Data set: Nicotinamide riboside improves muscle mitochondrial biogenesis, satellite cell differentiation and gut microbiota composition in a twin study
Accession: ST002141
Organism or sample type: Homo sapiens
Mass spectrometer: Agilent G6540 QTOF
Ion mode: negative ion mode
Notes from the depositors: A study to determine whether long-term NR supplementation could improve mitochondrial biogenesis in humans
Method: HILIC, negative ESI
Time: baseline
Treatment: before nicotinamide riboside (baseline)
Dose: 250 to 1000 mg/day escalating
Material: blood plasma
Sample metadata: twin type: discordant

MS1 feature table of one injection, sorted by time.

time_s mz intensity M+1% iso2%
151 791.003 1.1e3 - -
151 574.993 1.1e3 - -
151 786.998 1.0e3 - -
151 592.994 1.0e3 - -
151 873.002 9.7e2 - -
151 837.002 9.7e2 - -
151 132.868 9.6e2 - -
152 304.989 1.6e3 - -
152 498.996 1.5e3 - -
152 430.995 1.5e3 - -
152 420.996 1.3e3 - -
152 480.994 1.3e3 - -
152 580.995 1.3e3 - -
152 404.995 1.3e3 - -
152 474.993 1.3e3 - -
152 514.998 1.2e3 - -
152 460.993 1.2e3 - -
152 526.994 1.2e3 - -
152 576.995 1.2e3 - -
152 757.002 1.2e3 - -
152 542.998 1.2e3 - -
152 623.002 1.1e3 - -
152 751.003 1.1e3 - -
152 292.989 1.1e3 - -
152 262.994 1.1e3 - -
152 703.001 1.1e3 - -
152 590.991 1.1e3 - -
152 901.011 1.1e3 - -
152 657.005 1.0e3 - -
152 738.998 9.8e2 - -
152 466.997 1.6e3 - -
152 306.996 1.5e3 - -
152 332.997 1.5e3 - -
152 500.998 1.5e3 - -
152 610.996 1.3e3 - -
152 694.999 1.2e3 - -
152 506.995 1.2e3 - -
152 386.995 1.2e3 - -
152 712.996 1.2e3 - -
152 256.989 1.2e3 - -
152 592.998 1.1e3 - -
152 476.989 1.1e3 - -
152 270.988 9.6e2 - -
153 426.987 1.4e3 - -
153 259.000 1.3e3 - -
153 550.996 1.1e3 - -
153 793.000 1.1e3 - -
153 735.004 1.1e3 - -
153 524.997 1.2e3 - -
154 482.993 1.2e3 - -
154 531.000 1.2e3 - -
154 1033.990 1.1e3 - -
154 811.006 1.0e3 - -
154 298.995 1.0e3 - -
154 280.989 1.0e3 - -
154 817.003 9.7e2 - -
155 392.993 1.4e3 - -
155 446.995 1.2e3 - -
155 468.992 1.6e3 - -
155 651.001 1.4e3 - -
155 672.997 1.3e3 - -
155 480.997 1.2e3 - -
155 731.001 1.2e3 - -
155 595.001 1.2e3 - -
155 626.999 1.1e3 - -
155 640.996 1.1e3 - -
155 552.996 1.1e3 - -
155 512.993 1.1e3 - -
155 683.000 9.8e2 - -
156 324.993 1.5e3 - -
156 386.989 1.3e3 - -
156 412.993 1.2e3 - -
156 444.990 1.2e3 - -
156 727.000 1.1e3 - -
156 851.005 9.8e2 - -
156 560.989 9.7e2 - -
157 488.995 1.5e3 - -
157 570.995 1.3e3 - -
158 669.002 1.3e3 - -
158 678.994 1.0e3 - -
158 606.995 1.0e3 - -
158 659.008 9.7e2 - -
158 434.994 1.5e3 - -
158 442.989 1.2e3 - -
158 801.003 1.0e3 - -
158 717.007 1.0e3 - -
159 454.995 1.5e3 - -
159 436.988 1.3e3 - -
159 384.989 1.2e3 - -
159 296.999 1.1e3 - -
159 727.008 9.9e2 - -
160 476.995 1.4e3 - -
160 366.993 1.3e3 - -
160 558.996 1.2e3 - -
160 704.997 1.2e3 - -
160 761.002 1.1e3 - -
160 422.995 1.1e3 - -
160 755.008 1.0e3 - -
160 502.996 1.4e3 - -
160 693.001 1.1e3 - -
